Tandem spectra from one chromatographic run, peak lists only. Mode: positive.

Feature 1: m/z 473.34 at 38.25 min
98.87 22, 160.05 23, 173.13 22, 248.92 29, 249.06 21, 424.27 26, 470.80 23, 471.33 49, 473.34 100, 473.42 24

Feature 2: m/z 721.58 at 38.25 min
146.98 42, 184.07 100, 361.28 14, 521.46 19, 543.44 19, 577.51 18, 578.53 14, 718.41 12, 721.45 17, 721.60 35

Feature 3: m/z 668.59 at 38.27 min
228.42 18, 283.28 16, 286.53 14, 311.29 19, 312.29 15, 329.29 19, 373.17 15, 487.35 16, 664.55 14, 668.59 100

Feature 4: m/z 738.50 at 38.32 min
146.98 35, 184.07 74, 216.05 34, 313.28 35, 575.50 36, 599.50 69, 600.51 53, 601.52 58, 735.58 44, 738.50 100

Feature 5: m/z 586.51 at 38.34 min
104.10 16, 151.09 19, 313.28 18, 331.11 15, 362.28 20, 395.12 15, 583.48 16, 584.89 20, 586.44 19, 586.51 100

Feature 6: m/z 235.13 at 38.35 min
95.55 33, 106.77 52, 127.06 13, 135.51 31, 151.02 35, 171.47 5, 193.19 47, 233.19 49, 235.13 100

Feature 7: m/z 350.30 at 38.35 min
135.11 22, 184.07 19, 235.20 20, 275.27 18, 293.30 18, 342.27 26, 344.31 19, 350.18 17, 350.27 39, 350.30 100

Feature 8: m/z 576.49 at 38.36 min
146.99 7, 301.21 8, 303.16 6, 350.30 7, 514.31 14, 548.89 6, 573.37 20, 574.38 8, 576.50 100, 576.57 14

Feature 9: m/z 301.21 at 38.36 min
116.42 91, 117.20 70, 122.07 76, 133.10 81, 212.24 67, 278.59 69, 298.24 70, 299.20 78, 301.11 78, 301.14 100

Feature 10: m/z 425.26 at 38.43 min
53.58 19, 116.06 23, 167.03 20, 215.09 17, 309.65 24, 343.21 20, 407.34 19, 423.23 24, 425.22 19, 425.27 100

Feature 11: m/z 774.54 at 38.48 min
184.07 100, 185.08 13, 385.27 17, 770.60 16, 771.48 15, 771.60 15, 772.52 19, 772.56 26, 772.61 13, 774.55 16

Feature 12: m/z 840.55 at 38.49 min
121.12 27, 146.98 63, 184.07 100, 185.07 50, 657.49 35, 781.47 33, 836.62 32, 838.53 52, 838.63 67, 840.54 49

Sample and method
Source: Mus musculus
Mass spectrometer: maXis
Sample: material: intestine
Data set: Autism MIA mouse model 20140808
Tags: proteomics
